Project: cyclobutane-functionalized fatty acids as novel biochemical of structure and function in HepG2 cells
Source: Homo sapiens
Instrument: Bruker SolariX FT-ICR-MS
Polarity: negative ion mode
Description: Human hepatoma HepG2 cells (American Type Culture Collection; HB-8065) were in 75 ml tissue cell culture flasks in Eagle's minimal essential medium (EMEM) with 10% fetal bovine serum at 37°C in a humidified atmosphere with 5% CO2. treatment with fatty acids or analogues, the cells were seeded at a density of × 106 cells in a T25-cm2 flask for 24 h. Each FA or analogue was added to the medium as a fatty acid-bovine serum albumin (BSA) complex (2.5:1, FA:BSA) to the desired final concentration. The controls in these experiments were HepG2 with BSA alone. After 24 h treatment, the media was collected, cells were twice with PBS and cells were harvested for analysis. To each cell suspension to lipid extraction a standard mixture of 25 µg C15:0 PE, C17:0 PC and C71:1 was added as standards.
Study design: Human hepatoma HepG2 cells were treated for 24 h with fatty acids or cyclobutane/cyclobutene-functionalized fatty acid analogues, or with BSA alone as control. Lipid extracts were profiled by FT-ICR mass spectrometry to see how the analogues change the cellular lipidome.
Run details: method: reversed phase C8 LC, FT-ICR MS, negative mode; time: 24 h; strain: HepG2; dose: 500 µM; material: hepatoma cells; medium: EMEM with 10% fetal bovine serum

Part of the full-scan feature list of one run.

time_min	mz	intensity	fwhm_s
36.26	981.098	1.2e5	19
36.29	819.529	1.3e5	39
36.30	805.559	1.0e5	26
36.38	830.570	1.1e5	15
36.38	794.517	8.4e4	9
36.62	459.196	1.0e5	9
36.66	819.528	1.1e5	14
36.78	805.559	7.7e4	6
36.81	844.509	1.4e5	30
36.87	819.528	1.2e5	25
36.89	776.507	9.1e4	13
36.96	805.559	1.1e5	14
36.98	830.571	9.2e4	6
37.25	981.099	1.1e5	10
37.30	669.058	9.1e4	9
37.38	459.196	1.1e5	38
37.42	830.570	1.1e5	4
37.50	854.569	8.8e4	10
37.89	459.196	1.1e5	32
37.90	804.542	8.5e4	11
37.93	845.515	9.9e4	7
37.93	669.086	6.6e4	10
38.11	870.523	8.2e4	8
38.37	845.512	8.2e4	9
38.38	805.561	1.2e5	11
38.38	819.528	1.0e5	6
38.41	459.196	1.3e5	11
38.53	870.524	9.3e4	11
38.60	776.544	9.9e4	9
38.68	845.512	1.2e5	10
38.68	854.567	8.9e4	22
38.77	819.529	1.3e5	20
38.78	981.097	1.1e5	22
38.87	804.542	9.4e4	11
38.93	459.196	9.5e4	28
38.98	806.571	1.4e5	11
39.01	981.099	1.2e5	21
39.11	776.544	1.1e5	6
39.16	857.652	1.0e5	13
39.19	459.196	1.1e5	8
39.19	854.567	1.0e5	22
39.20	806.571	8.4e4	6
39.28	804.541	8.6e4	6
39.29	805.559	7.8e4	8
39.43	1395.866	1.1e5	10
39.44	776.544	9.6e4	4
39.44	830.572	8.4e4	8
39.46	819.529	1.2e5	8
39.47	258.858	7.6e4	64
39.53	459.196	9.8e4	12
39.55	870.523	1.2e5	56
39.62	805.560	1.0e5	10
39.83	459.196	1.1e5	10
39.84	819.528	1.1e5	24
39.86	223.036	5.3e4	5
39.96	981.099	1.2e5	19
39.99	830.572	9.1e4	6
39.99	794.517	9.1e4	12
40.16	776.545	1.1e5	10
40.17	870.522	1.3e5	19
40.25	857.652	1.1e5	7
40.31	793.515	1.4e5	54
40.49	776.544	1.0e5	13
40.50	854.568	9.3e4	11
40.52	459.196	1.2e5	54
40.56	981.098	1.2e5	13
40.64	857.651	9.9e4	6
40.64	819.528	9.5e4	6
40.75	1423.893	1.3e5	13
40.75	776.544	9.3e4	7
40.80	793.514	1.3e5	19
40.84	258.858	7.9e4	69
40.89	854.568	1.2e5	21
40.99	845.513	1.1e5	10
41.04	804.558	1.4e5	111
41.14	845.512	7.9e4	10
41.17	805.557	8.1e4	7
41.22	793.515	1.1e5	17
41.23	854.567	1.3e5	10
41.38	819.529	7.5e4	8
41.41	793.515	1.3e5	10
41.41	459.196	9.2e4	30
41.43	804.542	1.2e5	8
41.44	981.098	1.3e5	45
41.47	857.651	9.2e4	8
41.55	669.056	6.9e4	10
41.73	1425.903	1.4e5	34
41.73	981.098	1.2e5	13
41.76	776.544	8.8e4	8
41.77	870.523	1.4e5	45
41.80	793.515	1.1e5	12
41.89	1024.759	1.1e5	10
41.98	651.106	8.5e4	7
42.01	819.528	9.3e4	8
42.04	258.858	6.1e4	6
42.07	981.097	1.2e5	22
42.14	870.523	1.3e5	14
42.14	1024.758	9.3e4	6
42.14	223.036	4.8e4	5
42.17	1399.891	1.4e5	50
